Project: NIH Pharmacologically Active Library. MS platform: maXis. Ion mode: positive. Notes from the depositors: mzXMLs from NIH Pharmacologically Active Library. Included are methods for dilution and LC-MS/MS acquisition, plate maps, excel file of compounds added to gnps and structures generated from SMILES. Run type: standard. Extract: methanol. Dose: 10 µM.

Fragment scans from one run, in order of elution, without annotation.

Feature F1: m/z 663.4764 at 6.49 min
      m/z    height
-------------------
 140.0824       388
 146.0501       309
 176.9581       340
 226.8353       451
 324.0238       277
 349.8999       301
 368.9607       277
 371.1430       301
 406.3048       269
 427.9935       356
 429.2461       301
 432.2905       411
 449.9168       372
 481.2527       324
 491.1625       490
 494.3301       277
 498.2807       316
 568.5862       316
 598.1959       388
 659.8846       395
 661.4448       285
 663.4667      9999

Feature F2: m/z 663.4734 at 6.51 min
      m/z    height
-------------------
 147.1127      6810
 155.0650      7087
 230.8484      8337
 241.0187      6810
 248.9841      7643
 257.0758      5833
 280.9019      7365
 283.1580      6532
 285.6888      7921
 301.1378      5972
 321.8704      7087
 389.1860      6810
 404.8014      5833
 418.4980      5972
 436.3508      7365
 439.1944      6393
 470.8355      6949
 488.3300      6393
 491.3164      5972
 495.2704      9999
 556.1024      5972
 612.2720      6111

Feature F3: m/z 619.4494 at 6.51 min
      m/z    height
-------------------
 124.0850      8133
 231.9444      7966
 286.1970      6946
 293.9355      7119
 304.2438      6103
 339.2121      7799
 376.1671      9999
 390.9784      7459
 394.6588      8306
 440.1214      8473
 449.1779      7119
 463.2783      7966
 470.2959      6273
 488.7435      8473
 499.2982      6273
 533.9219      7799
 539.3346      6273
 571.4415      8133
 573.5558      6439
 576.3046      6946
 584.3834      6779
 594.3997      7626

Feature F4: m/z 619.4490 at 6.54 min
      m/z    height
-------------------
 243.1119      4444
 260.9065      5433
 378.8080      5433
 405.3660      4444
 406.1720      4691
 414.7038      4444
 437.2420      9999
 441.9561      5928
 466.2130      6667
 504.5327      4938
 506.7839      6050
 513.9553      4816
 519.4883      6793
 542.8761      5186
 579.4334      4569
 588.8132      4569
 602.4181      6793
 613.2769      4816
 614.9933      5681
 616.9346      5433
 617.0878      6545
 617.3994      7653

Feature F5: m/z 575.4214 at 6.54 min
      m/z    height
-------------------
 154.9982      8591
 174.0419      5468
 174.0629      8279
 183.1535      6252
 197.1172      6252
 208.0105      5934
 214.1230      6564
 217.0510      9840
 222.9015      6252
 232.2142      6876
 236.1522      6252
 258.8915      7501
 270.9216      6876
 363.1609      7029
 371.1541      9999
 371.3688      5780
 393.2144      9215
 398.8608      5312
 424.8654      7188
 529.3603      5780
 543.7297      6093
 567.2764      5934

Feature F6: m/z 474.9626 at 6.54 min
      m/z    height
-------------------
  66.9292       950
 112.0055       752
 114.0356      2168
 134.8947      1039
 146.0074       842
 173.2184       860
 174.0423      2043
 175.0463       914
 177.9829      1505
 179.9768      1559
 182.0885      1147
 189.1299       950
 206.0126      9999
 207.0183      1344
 208.0076       825
 208.0392       752
 210.0045       771
 240.2406       825
 241.1577       771
 381.8549       825
 424.3487       771
 473.3483      1272

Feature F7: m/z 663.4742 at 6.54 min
      m/z    height
-------------------
 112.0687      6781
 128.9493      6104
 184.8977      8139
 203.1395      4918
 286.9213      6104
 304.1327      6610
 325.1817      7291
 382.1467      6443
 398.8847      6781
 404.4971      7630
 427.1576      9999
 444.8437      5085
 459.3071      6104
 475.1422      4747
 480.3188      5595
 492.9543      5766
 496.3051      5085
 551.3300      5766
 588.7311      6443
 603.3319      8139
 658.5961      4918
 661.4850      6104

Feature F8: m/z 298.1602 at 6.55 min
      m/z    height
-------------------
  99.9925      3332
 107.0506      3100
 117.0876      3488
 119.0817      4108
 121.0663      4030
 133.0839      3567
 136.0496      6357
 153.9247      3567
 163.0296      2636
 171.0693      3257
 197.0753      3178
 200.1185      3100
 212.1384      3100
 214.1026      2790
 233.0672      3720
 237.9663      3410
 242.0904      9999
 243.1026      3022
 254.1928      3567
 265.0895      2790
 268.1149      3257
 282.1975      3022

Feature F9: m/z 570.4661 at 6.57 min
      m/z    height
-------------------
 133.0863      8886
 154.9487      7778
 210.1517      9257
 257.1652      6113
 273.9966      6293
 279.7822      9628
 283.0542      6479
 283.1044      6664
 292.8889      7035
 302.1956      9813
 311.3143      8334
 320.7039      6664
 368.3559      9813
 374.8404      5927
 415.2148      6479
 424.4923      7778
 447.1345      9442
 484.4893      9071
 508.0528      9999
 517.9972      6113
 527.3750      6293
 568.2535      8149

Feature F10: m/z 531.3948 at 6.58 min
      m/z    height
-------------------
 134.9828      9999
 153.0102      7639
 154.9464      7090
 182.0941      7816
 204.9878      8185
 229.8579      6729
 250.1887      8723
 256.8273      8546
 260.9326      8362
 266.8296      6729
 295.9696      9815
 331.8484      7090
 335.1013      7639
 370.1813      7090
 375.9398      6909
 380.9537      6729
 394.1770      7271
 469.7743      9092
 509.1351      6909
 511.2254      6909
 521.0780      7090
 528.3038      8546

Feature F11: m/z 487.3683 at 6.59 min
      m/z    height
-------------------
  99.9846       487
 138.0008       487
 160.1297       688
 167.9704       487
 235.8896       473
 239.8925       544
 259.0552       702
 259.1161       788
 287.7921       530
 290.9170       659
 298.1409       602
 299.1487       587
 311.2128       473
 313.2561       501
 331.8412       587
 397.0589       516
 405.8076       530
 407.3206       616
 441.3378       487
 443.1710       673
 470.0936       673
 487.3620      9999

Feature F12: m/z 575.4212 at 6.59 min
      m/z    height
-------------------
 134.0110      9999
 159.1264      5454
 187.8405      5272
 237.1139      6545
 289.1578      7090
 291.2260      7272
 313.8834      6727
 325.8716      4000
 344.9438      9635
 366.2210      6908
 378.8434      6545
 389.2728      5818
 401.0586      3272
 416.8431      9635
 483.3602      4727
 487.4250      7999
 498.9341      7817
 516.3412      5272
 518.3874      7454
 549.3045      9272
 561.3815      5999
 572.2941      7090

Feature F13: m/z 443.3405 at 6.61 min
      m/z    height
-------------------
 104.9138       830
 112.9281      1037
 145.0586       975
 161.1363       913
 177.1675       871
 193.2029       726
 207.0333       851
 217.1013       871
 228.9567       788
 234.8333       685
 235.7492       747
 255.2797       664
 282.1613       788
 313.2210       913
 329.3589       664
 329.8431       705
 332.1750       685
 359.0241       830
 360.9122       954
 376.3260       871
 417.7662       664
 443.3344      9999

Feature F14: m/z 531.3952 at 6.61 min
      m/z    height
-------------------
  47.9912      2761
  85.8739      1902
 117.1008      2453
 127.9796      1963
 140.1509      2025
 147.1129      2514
 200.9221      3252
 217.0984      2208
 247.8960      1963
 279.1040      3374
 286.1672      1656
 392.8467      2700
 405.2668      2761
 423.3702      2514
 431.3107      1778
 442.9618      2453
 443.1587      2331
 447.3373      1841
 487.3462      2025
 528.8303      2147
 529.3248      3005
 531.3897      9999

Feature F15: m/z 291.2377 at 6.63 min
      m/z    height
-------------------
 101.9585      1487
 122.0891      2837
 133.0635      3513
 161.1033      3852
 176.1015      2905
 177.1012      1284
 179.1067      9999
 217.1247      3242
 230.1960      2634
 233.0736      3039
 235.1627      2297
 260.1391      3986
 276.1657      1824
 276.1888      1351

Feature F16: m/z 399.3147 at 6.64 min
      m/z    height
-------------------
 107.0734      8726
 123.9633      4910
 132.1010      6907
 148.0752      6184
 172.1124      5091
 205.0078      6545
 210.1231      6907
 229.1012      6184
 249.7765      6184
 255.1651      7636
 281.8638      7274
 296.1580      7090
 302.1268      7274
 315.1700      6729
 318.0793      6000
 322.9072      3637
 326.0441      9999
 358.1609      7636
 364.7105      8364
 383.0855      9092
 384.8561      6184
 397.3613      6729

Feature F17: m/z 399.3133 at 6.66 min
      m/z    height
-------------------
 112.9640      9829
 119.0883      6033
 135.1238      5516
 143.9698      7586
 146.0958      6206
 170.1051      7933
 171.0825      8966
 173.1217      8272
 175.0175      6033
 196.9973      9999
 198.0854      8103
 200.9783      7933
 206.7783      6206
 225.1538      5689
 283.2855      9482
 286.2444      7069
 287.0193      7069
 287.1913      7756
 295.1107      5689
 318.1572      5689
 360.2618      8789
 364.7294      7756

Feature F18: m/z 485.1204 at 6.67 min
      m/z    height
-------------------
 129.0670      5908
 164.9378      9999
 176.9211      6816
 188.1160      5454
 201.1646      6059
 220.8532      6059
 263.8016      5908
 289.0934      5454
 302.1647      5151
 309.1481      6664
 311.1881      7270
 364.2202      5302
 365.1552      5908
 372.1981      5756
 380.3789      6059
 387.2608      6816
 442.3123      5302
 465.4274      5605
 473.3008      5756
 474.8044      5151
 483.2725      7118
 483.3436      8334

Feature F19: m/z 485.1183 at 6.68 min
      m/z    height
-------------------
  54.0590      6489
 119.0839      6664
 149.1353      9999
 218.8641      7543
 220.8235      7016
 227.1800      7192
 231.0027      7192
 253.2007      6489
 254.1326      6489
 267.0244      6313
 283.0609      7192
 285.8503      5790
 302.9712      5966
 314.8040      7016
 321.2245      7016
 346.1792      5966
 384.4536      6313
 402.9696      6489
 416.7370      5966
 419.1132      6840
 482.2402      5966
 483.4539      6313

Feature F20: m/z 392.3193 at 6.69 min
      m/z    height
-------------------
 121.0860      7143
 121.1101      5493
 123.1247      4394
 149.0236      9999
 155.9786      4174
 183.0567      4394
 183.9842      4284
 185.1143      4614
 193.0836      4284
 204.9762      5932
 219.0997      6264
 224.1573      4724
 252.8746      5385
 262.1796      6152
 263.1795      5165
 264.0440      4834
 267.1740      5385
 300.0889      4284
 302.9157      4614
 344.2305      6371
 347.3318      5165
 350.1267      4284

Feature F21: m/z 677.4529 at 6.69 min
      m/z    height
-------------------
  95.0091      2580
 124.0385      2489
 129.9843      1889
 261.1606      1474
 301.1310      1889
 309.1304      1659
 346.9721      1797
 379.1530      1705
 379.8587      1659
 409.4719      2304
 412.7527      1889
 437.7489      1936
 446.2764      1981
 504.8638      1752
 553.8239      1705
 604.8046      1936
 632.4397      1659
 657.1109      1843
 661.7822      1936
 674.4813      1889
 675.4715      1843
 677.4514      9999

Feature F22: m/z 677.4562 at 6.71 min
      m/z    height
-------------------
 204.9933      9999
 237.0218      5485
 250.1821      6290
 332.8241      5324
 339.2379      6451
 367.2154      4678
 383.1357      5807
 416.7411      4678
 429.2665      3548
 450.8626      6934
 451.8436      6934
 455.7527      5163
 460.1736      4356
 463.4113      6451
 472.8503      6612
 474.7348      6129
 501.9969      6934
 561.3291      4356
 572.6412      5807
 607.3966      5807
 658.4789      8711
 662.5915      5163

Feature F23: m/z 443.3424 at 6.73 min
      m/z    height
-------------------
  83.0425      5387
  98.9167      9999
 119.0426      7690
 123.9764      6308
 133.0886      5847
 143.0828      5387
 167.0841      6308
 184.8843      5691
 197.9677      7690
 206.0719      5387
 219.8752      5999
 256.0749      6769
 276.0067      5387
 283.7847      5230
 287.7919      7078
 290.3467      6921
 297.7181      7230
 327.9657      5847
 338.0659      8156
 344.1124      5999
 419.2844      5230
 440.2092      5999

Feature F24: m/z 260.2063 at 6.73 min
      m/z    height
-------------------
  54.9229      1010
 129.8890       828
 148.1186       848
 156.0482       970
 156.8897       929
 160.0742       848
 174.0919       909
 176.9501       990
 186.1231      1010
 189.1134       970
 192.9316       868
 203.1277      1980
 204.1650      1091
 220.0228       909
 228.1395      2384
 230.1531       828
 235.1323       868
 244.0439       990
 244.0750      1293
 244.1704      9999
 245.1776      5615
 246.1736      2384

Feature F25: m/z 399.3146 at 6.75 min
      m/z    height
-------------------
 118.0178      9999
 129.9844      6664
 133.9880      6274
 134.0986      8819
 149.1305      7057
 155.0063      5880
 155.9986      6274
 176.9899      7644
 199.9217      6664
 209.1404      7451
 225.0105      8431
 268.8425      6274
 286.1198      6274
 286.1737      6470
 289.1239      6470
 292.2457      6470
 311.2900      9212
 313.1433      6664
 318.8322      6077
 337.1884      6664
 340.8235      9018
 383.3191      6864

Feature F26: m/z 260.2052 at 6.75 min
      m/z    height
-------------------
 135.0583      2373
 148.1115      1229
 179.9465      1949
 185.0820      1271
 186.2128      1822
 189.1171      2118
 194.2304      1229
 196.9498      1822
 198.1303      1992
 199.1233      1357
 203.1313      1483
 210.1375      1865
 218.0994      1483
 221.1018      1822
 229.1416      3815
 230.1490      3391
 243.8606      1483
 244.1703      9999
 245.1179      1526
 245.1749      6145
 246.1874      1229
 252.8653      1949

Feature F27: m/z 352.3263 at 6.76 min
      m/z    height
-------------------
  93.0695      7880
  95.0837      6513
  97.0159      6664
  97.0610      5605
  97.1002      5605
 109.1002      6816
 123.1226      8788
 134.1147      9999
 135.1146      6362
 149.1329      7270
 157.1591      7118
 178.1648      6210
 184.1031      6967
 187.0992      5756
 195.1774      6210
 199.0166      6059
 238.0403      7577
 259.0232      5756
 303.1819      8940
 303.3387      6210
 307.2090      6513
 309.2007      6362

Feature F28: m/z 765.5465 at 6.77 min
      m/z    height
-------------------
  91.0929      3847
 197.1566      7176
 213.0034      6152
 255.1714      4485
 259.1161      4229
 315.8646      4485
 340.3277      6023
 368.3416      4744
 374.3130      9999
 376.3025      3973
 430.7939      6793
 455.7870      5896
 465.7452      3973
 521.5732      5126
 578.7588      6023
 638.9938      4229
 647.9753      6664
 649.0093      4744
 663.4273      5126
 677.4493      5385
 716.9005      4103
 756.9916      3717

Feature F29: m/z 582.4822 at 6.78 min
      m/z    height
-------------------
  68.0197      1949
  78.9748      1822
  95.0887      2203
  99.0792      2033
 102.0918      2839
 115.0409      1991
 123.1199      5634
 128.1529      2287
 132.9831      2033
 176.0327      2330
 184.0842      1822
 311.2941      9574
 312.2611      2881
 312.2957      7709
 365.3454      2119
 368.3509      9999
 369.1327      2033
 369.3542      8896
 380.8060      1907
 394.3731      3305
 476.3279      2246
 575.1828      1907

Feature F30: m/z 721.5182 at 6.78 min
      m/z    height
-------------------
 115.0465       777
 124.9379       777
 171.1059       737
 213.1923       817
 219.1735      1155
 226.9582       976
 242.8447       737
 277.1719       796
 309.8098       697
 348.9214       856
 372.8781       796
 374.2975       897
 469.0885       777
 481.0743       837
 514.6691       996
 557.2520       697
 602.4481       876
 635.4619       837
 635.8984       837
 656.4891       737
 687.3378       837
 721.5090      9999

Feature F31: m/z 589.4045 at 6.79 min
      m/z    height
-------------------
 107.9731      4123
 144.1514      3506
 163.0213      4433
 206.1520      4021
 211.1195      4226
 232.1386      4123
 240.0034      4846
 248.8273      3813
 284.8688      3298
 296.9118      4536
 309.2041      3506
 318.2176      4331
 342.1181      3813
 373.3240      3918
 392.2233      3401
 435.0135      5053
 473.8205      4536
 511.8510      3506
 545.3791      3813
 586.3630      4226
 587.3128      6391
 589.3994      9999

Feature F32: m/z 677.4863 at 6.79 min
      m/z    height
-------------------
 133.0933      7070
 184.8928      7244
 218.0817      6900
 252.8747      8102
 252.9254      6209
 328.0776      6209
 343.2528      6383
 362.9868      6209
 388.2759      6900
 427.8782      7244
 439.2120      7762
 445.2556      6383
 451.4928      7762
 481.2489      7762
 482.7302      8102
 541.2457      7414
 549.2670      6383
 590.6746      7588
 620.8418      9999
 628.2578      8450
 653.9316      7244
 675.3580      7936

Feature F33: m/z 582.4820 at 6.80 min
      m/z    height
-------------------
 102.0918      5659
 115.0382      1680
 123.1193      1964
 157.0966       982
 243.1615       956
 288.1430      1214
 309.2072      1188
 311.2944      7133
 312.2962      2868
 312.3263      1033
 313.3155      1059
 347.9031       982
 366.9864      1033
 368.3520      9999
 369.3535      1318
 375.7772      1318
 415.2755      1344
 450.6976      1008
 459.1834      1344
 518.9351      2041
 579.3568      1163
 580.6893      1395

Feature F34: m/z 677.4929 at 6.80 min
      m/z    height
-------------------
 128.9810      7350
 215.0501      9796
 230.9209      7756
 319.1339      9186
 337.1405      7960
 345.9569      7960
 353.2020      7756
 374.2856      8982
 394.3108      7141
 400.7671      9389
 403.1372      7553
 437.2235      6734
 464.9161      9999
 481.2507      8982
 515.1201      7553
 570.3951      9389
 585.3892      6734
 589.3493      7756
 611.8779      7141
 659.4135      7141
 668.1716      7756
 675.4504      7553

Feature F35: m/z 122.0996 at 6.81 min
      m/z    height
-------------------
 106.0610      9999
 106.0911      4887
 107.0732      6220

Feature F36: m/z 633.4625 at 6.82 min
      m/z    height
-------------------
 158.9731       447
 188.0912       380
 255.1837       380
 266.1047       343
 277.0888       313
 301.8946       320
 323.8372       350
 325.8028       305
 356.2006       328
 385.2069       380
 437.2374       574
 546.8435       328
 553.1212       373
 558.4354       380
 569.0127       410
 582.0185       358
 602.3594       425
 616.4255       358
 629.1104       335
 631.3787       648
 631.4688       328
 633.4553      9999

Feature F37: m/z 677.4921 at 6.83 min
      m/z    height
-------------------
 158.9605      8774
 212.1645      9182
 229.1249      9999
 242.8419      6323
 273.2755      6121
 323.2751      8567
 325.8819      6938
 329.1957      6323
 339.1387      6121
 352.2040      8567
 357.3209      6530
 398.3760      7347
 413.2015      6323
 429.8355      6323
 446.6967      7750
 481.2745      7957
 482.8214      6530
 508.1244      7347
 509.3185      7957
 568.6899      7549
 631.4537      9792
 669.3297      6732

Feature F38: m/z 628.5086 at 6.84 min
      m/z    height
-------------------
  90.0623      9999
 107.9647      8681
 113.9815      8300
 133.0866      8490
 287.1236      7734
 290.9165      8490
 305.8741      6982
 315.0971      8681
 322.0489      6415
 334.8603      8490
 359.2158      6415
 360.8736      6982
 370.8818      6791
 385.1661      7548
 456.9386      8300
 494.6836      9623
 563.3299      7167
 566.6082      6601
 594.4577      6415
 625.3719      6982
 626.2681      8490
 626.3827      7924

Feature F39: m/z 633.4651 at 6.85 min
      m/z    height
-------------------
 197.0448      5689
 225.7485      8825
 237.1383      5883
 301.8949      8040
 304.1850      5883
 345.9054      7057
 351.2301      7651
 374.8290      9999
 379.2501      9023
 382.4350      7057
 386.8340      7842
 406.9388      9808
 414.3233      7651
 434.1836      6276
 482.8175      6866
 487.2665      7057
 503.2733      9221
 539.5615      5883
 553.7726      6668
 578.0550      9610
 617.7659      7057
 627.4048      9412

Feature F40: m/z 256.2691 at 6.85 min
      m/z    height
-------------------
 144.0773      5927
 158.0936      3951
 171.1082      9999
 181.0695      3604
 181.0926      7092
 185.1144      5694
 185.9277      4301
 198.1246      6509
 208.1198      5578
 210.1201      4650
 212.1212      4534
 234.9459      6509

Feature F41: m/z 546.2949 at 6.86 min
      m/z    height
-------------------
 101.0561      8462
 129.9889      8073
 131.0006      7308
 132.9830      9419
 140.9577      7499
 145.0968      8653
 165.1653      6536
 177.1249      9808
 203.0660      7882
 294.7346      7308
 305.2029      7691
 338.2582      7499
 340.2725      9999
 349.1812      9419
 422.7557      6728
 440.7357      7308
 489.0739      8462
 497.0419      6728
 499.3519      7110
 500.2747      8265
 542.8813      9610
 544.5055      7308

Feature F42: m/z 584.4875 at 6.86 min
      m/z    height
-------------------
 118.9428      5219
 133.0835      9999
 155.1049      3452
 177.1037      3098
 227.0421      4336
 233.1768      3715
 236.7370      3274
 256.2601      3186
 269.8680      3186
 305.0256      3098
 310.1882      3186
 328.0487      3186
 341.8456      3540
 368.3517      4602
 390.7898      3982
 420.2550      3628
 465.2856      3274
 467.4390      4160
 518.3373      3361
 582.3868      4868
 582.4690      3715
 582.8934      3540

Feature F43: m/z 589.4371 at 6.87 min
      m/z    height
-------------------
  92.8623      6031
 123.0961      7936
 128.9517      7142
 156.8848      6982
 291.8885      7142
 334.2819      8090
 335.1485      7616
 346.2202      8411
 357.1859      6508
 374.8715      5554
 376.8973      6662
 392.3180      7936
 399.7562      8251
 456.1949      6031
 479.9313      6508
 490.2499      6982
 519.6342      5554
 567.3814      9999
 580.1673      9519
 586.5703      7456
 587.3611      9365
 587.7856      5714

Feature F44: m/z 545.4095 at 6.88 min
      m/z    height
-------------------
 125.9924      7834
 142.9448      8998
 163.1153      7499
 174.1366      5165
 199.0502      5331
 223.9430      6833
 226.1225      5500
 241.1178      6167
 258.7189      6332
 277.2051      6833
 295.1209      7330
 303.1689      5165
 306.1390      7164
 341.0992      6664
 359.2690      8166
 387.2178      5997
 417.2494      5997
 445.3775      5165
 477.8277      9999
 481.9216      6999
 493.2908      5500
 540.0564      6332

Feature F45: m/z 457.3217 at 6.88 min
      m/z    height
-------------------
 109.1011      9999
 170.0195      7092
 171.0123      8183
 171.1112      5457
 176.9952      7821
 251.0898      5638
 287.1071      8912
 295.1859      6548
 326.8243      9818
 335.8120      5638
 372.2058      6000
 379.9016      3820
 384.8481      2364
 387.1434      7092
 398.2534      5457
 408.3212      8183
 414.2586      5819
 421.8560      5638
 440.3389      9274
 453.2792      3455

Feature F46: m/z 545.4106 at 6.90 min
      m/z    height
-------------------
 109.1115      6710
 115.0742      6313
 123.1159      5132
 137.1324      7367
 155.0504      5524
 184.8897      5260
 203.0092      7627
 218.9996      6313
 314.2359      7499
 325.8535      6181
 339.0620      5921
 339.1170      6578
 349.1866      9999
 383.7828      5260
 399.2667      6970
 473.3223      6049
 488.5326      6710
 489.2851      5789
 503.9164      5656
 512.5670      5524
 526.7585      5656
 543.4193      5392

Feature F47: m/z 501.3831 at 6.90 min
      m/z    height
-------------------
 134.0939       795
 141.8950       846
 163.1763       762
 193.1059       626
 210.1547       558
 224.1515       846
 224.7806       727
 226.9492       609
 277.1387       677
 284.1873       575
 305.1558      1776
 314.9737       660
 322.8891       762
 341.2976       727
 348.3416       727
 368.3492       778
 385.2581       558
 427.2526       694
 433.2095       643
 458.3483       592
 499.7922       609
 501.3783      9999

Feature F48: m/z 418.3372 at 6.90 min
      m/z    height
-------------------
  74.0795       823
  86.0048       579
  94.0436       579
  95.0848       640
 106.0666       610
 114.0921       655
 119.0507      2180
 120.0546       762
 123.1181       564
 136.8598       900
 136.9227       655
 137.0610      9999
 138.0630      1219
 154.0838       701
 163.1483       533
 174.9096       671
 191.1747       518
 196.2047       579
 201.8596       625
 225.1179       732
 258.9974       854
 259.1544       716

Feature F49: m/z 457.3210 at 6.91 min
      m/z    height
-------------------
 129.0534      5290
 133.8267      4115
 137.1091      4408
 149.1294      7054
 174.9201      5881
 195.0578      5881
 202.7881      3822
 291.1171      4704
 295.1790      5000
 312.1332      5586
 313.2054      9999
 315.2952      4704
 337.1517      3968
 382.2170      6467
 393.2843      6908
 394.3151      5145
 401.9357      4263
 410.2740      3822
 454.1312      5290
 454.4451      5440
 455.2872      6613
 455.4512      5881

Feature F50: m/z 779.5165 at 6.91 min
      m/z    height
-------------------
 135.9022      2336
 154.0903      1902
 205.1217      2282
 224.8940      2881
 241.8445      2445
 303.2381      1902
 313.2664      1793
 353.8663      1848
 389.3590      1848
 392.3494      2119
 437.7657      2065
 447.4084      2228
 498.0274      2119
 668.0693      1848
 675.7872      2010
 700.9816      1848
 730.2091      1957
 736.5259      2174
 761.6365      2119
 775.1696      1957
 777.5819      2391
 779.5164      9999

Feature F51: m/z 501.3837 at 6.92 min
      m/z    height
-------------------
  76.0157      9999
 108.9681      8099
 130.0887      7067
 166.9478      9475
 168.0064      9475
 176.8707      8959
 182.8898      6892
 189.0206      8271
 202.0943      7583
 206.8841      7411
 210.1258      7755
 260.2480      8099
 267.1448      6032
 305.1631      6548
 307.8266      5860
 318.1855      7411
 329.0262      7583
 344.8660      7239
 346.7127      8271
 347.1798      6032
 362.0734      6204
 373.1277      6548

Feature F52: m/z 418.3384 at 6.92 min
      m/z    height
-------------------
  93.0714      2053
  95.0867      1473
 102.0067      1786
 106.0871      1517
 109.0595      2009
 119.0504      4240
 121.1014      2322
 137.0602      9999
 138.0636      1651
 147.1176      1741
 149.1256      1741
 154.0887      2232
 158.8678      2142
 162.9069      1830
 174.2048      1697
 184.1084      1875
 204.9364      1697
 217.0189      1428
 235.9597      2455
 381.2176      2232
 415.2920      1517
 415.3204      1562

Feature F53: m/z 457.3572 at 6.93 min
      m/z    height
-------------------
  55.9706      5999
  58.0367      6166
 129.0556      6666
 144.9745      6333
 161.0224      6333
 162.1634      5833
 178.0240      6666
 220.1675      7833
 283.1380      5999
 291.0390      7666
 297.2067      6499
 307.1287      7333
 311.1353      9999
 313.1960      7833
 331.2150      8166
 341.2130      7333
 342.7625      7333
 360.9117      6999
 386.7204      9332
 406.4892      6499
 448.1621      5999
 455.3237      6166

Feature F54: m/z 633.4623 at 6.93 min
      m/z    height
-------------------
 133.9833      7238
 134.9757      7409
 162.0443      5171
 217.9317      6204
 240.9204      8271
 256.9132      7409
 301.1448      5861
 306.2677      5342
 321.2674      6204
 350.1753      7066
 351.0175      6033
 368.1390      7585
 373.7662      5342
 396.8008      7928
 411.2258      6204
 479.7392      5342
 563.3303      7756
 570.1246      5514
 578.0836      6547
 587.0762      9999
 600.9930      7066
 603.3812      6376

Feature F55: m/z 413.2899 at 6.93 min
      m/z    height
-------------------
 147.1127      2312
 150.1262      2686
 175.0201      3749
 189.0260      3248
 207.0359      2187
 207.1189       812
 207.8729      1687
 222.9165      2686
 231.0996      1938
 232.2113      2249
 249.9619      1187
 271.7578      1062
 275.9869      3062
 285.3291      1187
 295.1883      2187
 315.1220      1687
 331.2067      1312
 341.2130      1999
 344.2158      1250
 388.0405      2062
 413.2902      9999

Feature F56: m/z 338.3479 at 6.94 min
      m/z    height
-------------------
 104.9707       942
 109.0637       942
 109.1066       982
 111.0885       982
 117.0662      1122
 121.1024       942
 123.1137       982
 150.0933      2566
 151.0960      1664
 152.1015      1924
 164.1064       922
 165.0963      1222
 178.0851      1122
 182.1074      1022
 194.0896      1142
 195.0894      3608
 196.0883      2624
 224.1295      9999
 225.1318      2905
 274.8836      1042
 298.0548       922
 336.2491      3527

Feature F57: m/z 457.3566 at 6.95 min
      m/z    height
-------------------
  75.0350      5470
 121.0751      6093
 138.0241      7029
 151.1154      8281
 161.1294      9999
 163.8710      7187
 171.0981      5935
 183.1402      6875
 189.1328      8123
 212.1473      6252
 223.0711      7499
 225.0104      6564
 232.9641      8281
 240.1791      7969
 242.2160      6405
 255.0695      5470
 262.1169      7346
 271.1512      6252
 382.4622      6405
 387.2490      6093
 419.2600      9063
 436.2055      5623

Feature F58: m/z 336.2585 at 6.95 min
      m/z    height
-------------------
  72.1040      1175
  92.0563      1175
  95.0867      1858
 121.1014      1366
 123.0475      1421
 143.8624      1448
 150.0893      2541
 152.1107      1311
 167.9703      1284
 175.1149      1257
 194.0743      1284
 195.0865      3278
 211.0038      1366
 224.1289      9999
 226.1224      1311
 236.1035      1202
 238.1661      1257
 267.1806      1202
 282.0440      1394
 285.0905      1394
 322.8139      1339
 336.2534      2268

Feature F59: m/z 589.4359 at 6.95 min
      m/z    height
-------------------
 117.0856      7548
 178.8828      9246
 199.1709      9999
 223.0770      5849
 223.1038      6795
 228.1110      6795
 268.2716      8493
 291.2054      9434
 304.1572      8305
 310.3074      6225
 326.6766      7171
 331.1814      6225
 338.2270      5849
 345.1839      6607
 376.8276      6795
 379.0950      7548
 389.1312      8870
 414.2949      5849
 489.0650      6413
 528.0381      7171
 555.3473      6413
 587.4139      6795

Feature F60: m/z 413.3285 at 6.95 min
      m/z    height
-------------------
 132.0071      3261
 133.1024      9785
 151.1546      6741
 175.1386      6955
 195.0939      9351
 244.1372      8917
 252.2800      8697
 259.7442      2174
 287.8291      7175
 312.0312      9999
 319.0310      7395
 320.2515      9565
 321.1354      6955
 323.0214      6521
 345.2394      5653
 350.3094      4565
 354.2803      9999
 357.2647      2610
 371.2770      3697
 411.2783      7609
